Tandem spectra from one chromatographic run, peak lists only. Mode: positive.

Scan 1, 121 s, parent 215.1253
154.9425	106
158.0966	64
161.0157	89
168.0910	78
169.0841	64
172.9705	110
177.9977	110
179.0195	64
186.0591	92
187.0126	71
187.1129	99
192.9998	89
209.9835	71
215.1239	999

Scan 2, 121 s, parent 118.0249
79.0221	480
100.9721	500
116.0057	999
116.0713	384

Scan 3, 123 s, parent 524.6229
86.0986	844
87.0969	299
143.1185	515
145.0969	474
148.0665	371
155.0811	566
173.0887	453
174.0963	309
180.9864	330
189.1185	494
219.9878	299
227.1010	525
277.1140	340
285.1600	546
290.0586	360
299.0982	360
310.0182	381
343.1917	484
394.0074	360
399.2145	299
402.1551	391
425.6840	422
427.0997	299
449.5336	340
453.4587	340
462.2554	566
462.9830	350
479.2079	319
492.5624	309
498.5020	679
499.6096	598
500.5121	371
511.2824	350
521.5869	391
522.2449	999
522.8703	412

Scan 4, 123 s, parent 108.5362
80.9428	666
87.0068	794
95.0086	999
95.1271	538
99.0096	435

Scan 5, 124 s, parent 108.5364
87.0060	999
95.9909	369
99.0053	384

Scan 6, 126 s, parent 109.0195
86.0038	452
87.0037	967
95.0095	468
96.0097	999
98.0168	254
99.0052	380
103.9932	87
105.0090	198

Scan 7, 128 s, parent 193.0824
125.0807	116
135.0445	301
146.0803	166
153.0108	171
165.0044	83
170.9693	134
182.9769	88
188.9436	88
189.0398	106
193.0849	999

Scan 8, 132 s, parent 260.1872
75.0278	72
85.0301	106
114.0573	47
143.0851	42
161.0937	53
163.0154	32
178.0108	53
179.9446	45
180.1037	36
181.0798	45
183.0913	30
193.9669	36
195.0085	49
200.0319	47
205.0288	55
215.0219	79
223.0557	70
238.9928	40
239.9101	70
249.0022	42
254.0076	49
257.0045	40
260.1855	999

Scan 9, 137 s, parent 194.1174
90.9449	61
101.0031	90
131.1116	129
132.9210	61
135.0409	208
137.0750	86
152.9886	86
165.0026	57
194.1189	999

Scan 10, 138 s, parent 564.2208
79.0185	80
84.0395	67
135.0232	67
136.0606	80
136.0800	69
144.0093	67
160.1138	80
162.0214	76
163.0207	78
179.0995	115
201.1209	76
202.0512	95
219.0833	91
226.0889	89
264.1064	158
265.1119	74
296.1306	106
297.1165	214
304.1393	80
308.0858	112
335.1414	87
396.9350	76
417.1685	99
432.9744	87
435.1821	182
437.1729	71
446.5454	82
458.0904	69
489.1941	115
526.5084	78
543.8320	110
545.4922	91
561.2285	69
561.5446	76
561.7021	69
564.2236	999

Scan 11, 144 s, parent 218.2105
88.0775	126
90.9484	97
97.9961	82
110.0681	69
123.0435	88
133.0782	85
134.9595	72
142.0454	66
142.1059	63
150.9713	63
152.9907	82
159.0025	154
163.1081	107
181.0769	85
199.1504	44
218.2091	999

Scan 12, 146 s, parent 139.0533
79.0206	999
99.9464	87
104.0148	81
116.0044	453
117.0030	103
120.9965	116
125.0120	107
126.0071	230
136.0062	162

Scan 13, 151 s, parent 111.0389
79.0177	153
87.0030	999
96.0093	878
97.0083	427
99.0131	459
100.9547	185
101.0243	218
105.0098	242

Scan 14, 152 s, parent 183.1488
85.0668	154
101.0037	49
113.9638	74
141.9606	166
143.0893	87
144.0168	79
150.0652	77
153.0719	61
154.0374	97
156.1363	999
156.9603	69
157.1364	113
159.0234	72
159.9676	418
160.0355	61
160.0734	41
160.9709	74
161.0674	115
161.0933	154
161.1374	46
161.9722	49
163.9558	64
166.1210	64
169.0435	67
170.9963	28
171.0303	61
174.9679	105
177.9793	51
180.1038	69
183.1470	553

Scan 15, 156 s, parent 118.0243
106.9943	647
116.0056	999

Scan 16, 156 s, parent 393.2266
128.9519	94
130.0869	85
137.0471	141
149.0264	94
185.1074	90
197.0594	115
199.0603	98
205.0098	166
206.0297	137
216.0312	111
218.0341	90
219.0012	111
237.9917	128
248.2029	137
255.9594	120
258.2111	120
280.9799	145
288.1891	128
291.1490	120
301.1079	90
308.9296	141
311.0881	107
314.8623	90
315.1704	107
330.9889	102
331.0152	107
334.0250	90
359.1263	141
367.0034	137
370.8122	120
375.2303	521
376.2231	397
384.0249	115
388.7968	102
391.2505	179
393.2251	999

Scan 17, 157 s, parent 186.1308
75.0257	106
81.0695	116
83.0474	65
84.9634	96
93.0358	82
95.0172	68
114.9716	103
127.0987	168
133.1049	82
141.0009	79
143.9575	62
143.9841	65
145.0653	140
145.1020	198
146.1102	68
152.9991	65
153.9607	55
159.9641	75
161.9910	116
162.0292	89
163.1162	999
164.0657	89
166.9203	65
177.1299	51
181.1279	476
181.9483	86
182.1273	68
186.1316	346

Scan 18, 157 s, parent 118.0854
91.0598	88
116.0032	78
118.0838	999

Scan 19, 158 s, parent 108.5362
86.0065	683
87.0069	683
96.0111	999
98.0137	894

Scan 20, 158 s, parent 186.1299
89.0403	54
99.0619	83
107.0534	80
111.0764	63
121.0688	126
125.0973	54
127.0917	106
134.9705	71
139.1095	71
144.8459	40
145.1023	300
146.9531	60
147.0844	80
163.0873	97
163.1134	999
163.9369	60
164.0278	60
164.1203	60
165.1081	86
176.0216	71
177.0199	80
179.0255	51
181.1252	174
181.9466	94
186.1295	320

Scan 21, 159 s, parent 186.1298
83.0862	77
86.0951	62
89.0398	67
93.0357	67
97.9874	43
112.0453	91
121.0280	125
122.8898	48
123.9475	81
125.0276	67
127.0919	84
127.1124	55
135.0780	79
137.9855	60
140.9936	50
143.9576	41
145.1042	280
146.1071	115
146.9562	50
156.9728	34
157.0947	46
158.9485	29
159.0993	41
161.9601	41
162.0056	57
163.1150	999
164.0288	79
164.1142	251
165.1112	77
171.9030	48
181.1248	462
181.9479	74
184.0556	72
186.1287	625

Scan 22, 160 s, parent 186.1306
75.0134	35
75.0261	47
89.0487	89
90.0410	59
99.0601	61
103.0221	41
107.0301	49
107.0523	61
115.0560	47
121.0695	65
123.0413	77
125.0639	55
127.0919	118
128.0586	43
128.0913	118
145.1031	179
145.1245	45
145.9559	28
148.0995	22
163.0140	22
163.1151	999
163.9348	85
164.0327	65
164.1188	152
165.1151	51
177.0193	57
181.1243	303
181.9509	47
182.1239	45
183.0148	35
183.9736	55
186.1321	499

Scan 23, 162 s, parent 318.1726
97.0123	75
114.0677	75
135.1152	66
144.0767	77
160.0749	54
162.9745	66
169.1046	62
174.9450	50
176.0694	56
180.9799	64
181.0491	52
183.1156	46
198.9967	95
212.1995	75
214.1804	89
218.0791	58
239.1389	46
240.1439	81
240.9907	191
241.1425	70
242.1416	48
249.0376	68
254.1522	54
258.1111	66
258.1483	93
264.9656	48
272.1710	50
272.2613	68
281.1976	73
286.1485	247
295.0666	93
298.1373	54
299.1963	73
302.9363	87
305.3380	66
318.1710	999

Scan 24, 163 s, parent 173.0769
113.9378	116
118.0715	66
129.0558	76
129.0941	111
132.0047	232
142.0156	182
145.0763	182
149.9442	96
150.0116	469
154.9460	166
160.0083	182
163.9828	187
173.0769	999

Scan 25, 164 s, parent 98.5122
86.0043	186
87.0024	681
88.0793	186
90.9401	240
95.0130	387
95.0482	155
96.0092	999
96.9934	256

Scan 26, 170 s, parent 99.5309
87.0034	679
88.0035	320
88.0257	311
90.9457	170
96.0104	999
97.0113	264

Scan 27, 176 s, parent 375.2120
94.0713	120
99.9470	123
115.0629	123
125.0792	139
129.0724	135
159.1128	81
161.1299	96
179.0120	255
183.0442	123
195.1172	77
198.1375	123
201.1226	85
213.0617	96
214.9473	96
238.9915	131
241.1975	89
278.0311	93
292.2379	120
293.9803	108
297.1815	104
299.2013	89
319.2423	85
331.1782	89
331.2192	81
335.2104	85
337.1400	100
337.2510	116
341.2583	154
343.2574	89
355.2140	96
355.2585	505
356.2755	112
357.2384	81
373.1946	104
373.2729	177
375.2133	999

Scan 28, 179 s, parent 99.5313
79.0180	507
80.9646	409
86.0059	999
87.0035	704
88.0226	655
95.0069	377
96.0090	770
97.0284	377

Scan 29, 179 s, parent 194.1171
133.0889	82
134.9924	103
135.0401	77
137.0929	108
151.0458	112
159.9663	77
167.0763	86
170.9529	90
188.9673	159
194.1147	999

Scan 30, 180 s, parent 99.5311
79.0214	184
87.0060	999
88.0050	136
88.0229	204
92.9107	126
95.0100	863
96.0093	543
97.0285	301

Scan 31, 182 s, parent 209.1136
81.0448	53
84.9602	119
124.9935	49
143.9958	64
144.1180	44
149.0542	46
150.0682	122
162.0100	84
166.0604	69
171.9070	117
186.9297	210
187.0005	69
193.0182	44
193.8779	62
196.0764	71
198.9973	57
202.9890	64
209.1172	999

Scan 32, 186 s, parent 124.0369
79.0554	137
90.9479	141
113.9606	64
118.1127	178
122.0890	210
124.0366	999

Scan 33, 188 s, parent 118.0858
90.9476	72
95.0067	98
99.9474	75
116.0025	78
118.0840	999

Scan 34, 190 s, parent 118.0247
85.9473	544
95.9520	754
108.9983	333
116.0054	999

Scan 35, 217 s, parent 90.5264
79.0173	482
87.0036	136
87.9720	234
88.0230	999

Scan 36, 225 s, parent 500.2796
81.0705	124
89.0579	98
95.0878	116
124.0128	101
129.0433	113
129.0663	128
143.0006	94
145.0974	90
187.1594	109
207.1732	128
264.2674	109
285.2159	124
291.9278	105
296.0343	180
313.1144	135
325.0963	86
339.2225	90
346.9116	124
355.0970	120
359.2072	109
359.2594	999
360.2498	169
361.2537	113
361.2834	109
362.1189	86
385.1157	98
395.2247	86
398.2747	94
404.6848	120
410.7552	90
419.4522	86
449.1081	173
457.2365	116
480.6620	116
497.3014	101
497.3626	113

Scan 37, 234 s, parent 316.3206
125.0306	57
134.9796	80
140.0054	54
149.0568	265
150.9503	86
151.1741	38
158.9642	70
159.0698	73
162.9531	89
165.9330	61
167.1395	57
180.9819	61
190.9898	73
225.1872	70
234.1402	109
237.9562	80
240.9910	137
270.9223	54
270.9733	83
272.3005	61
272.9843	86
273.9084	89
275.0233	86
275.9925	54
276.1657	134
277.1272	86
282.2656	109
292.8743	83
299.3300	54
307.9689	67
314.1960	67
314.3079	268
316.3245	999

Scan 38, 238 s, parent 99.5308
76.9994	150
87.0041	999
90.9344	87
90.9460	116
95.0069	135
96.0099	357
96.1007	174

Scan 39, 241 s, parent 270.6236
95.0735	416
107.0848	333
115.9687	416
118.9192	624
122.9170	333
136.9324	333
136.9721	354
154.9397	999
155.0030	416
159.0077	416
172.9497	354
173.0043	583
185.0863	666
190.9581	874
193.9897	458
202.1358	395
204.0496	270
210.9643	833
214.9659	458
230.9458	458
243.1183	291
248.0125	229
251.0997	437
254.2843	562
265.0232	500
266.9522	291

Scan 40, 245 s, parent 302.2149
82.0784	76
88.0377	76
101.0429	139
115.0759	54
118.9188	72
131.0029	76
134.9801	63
135.1079	63
181.9658	66
188.9633	69
192.0186	63
198.2187	85
206.9938	66
215.9812	101
217.0991	35
222.9695	66
227.1256	69
233.0709	60
240.7562	110
242.9387	76
245.0423	35
254.2766	135
261.1833	72
263.1352	120
271.3418	110
282.2863	224
284.2932	243
285.1880	126
299.8012	76
302.2139	999

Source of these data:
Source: Mus musculus
Mass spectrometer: maXis
Title: CalTech murine model autism study
Repository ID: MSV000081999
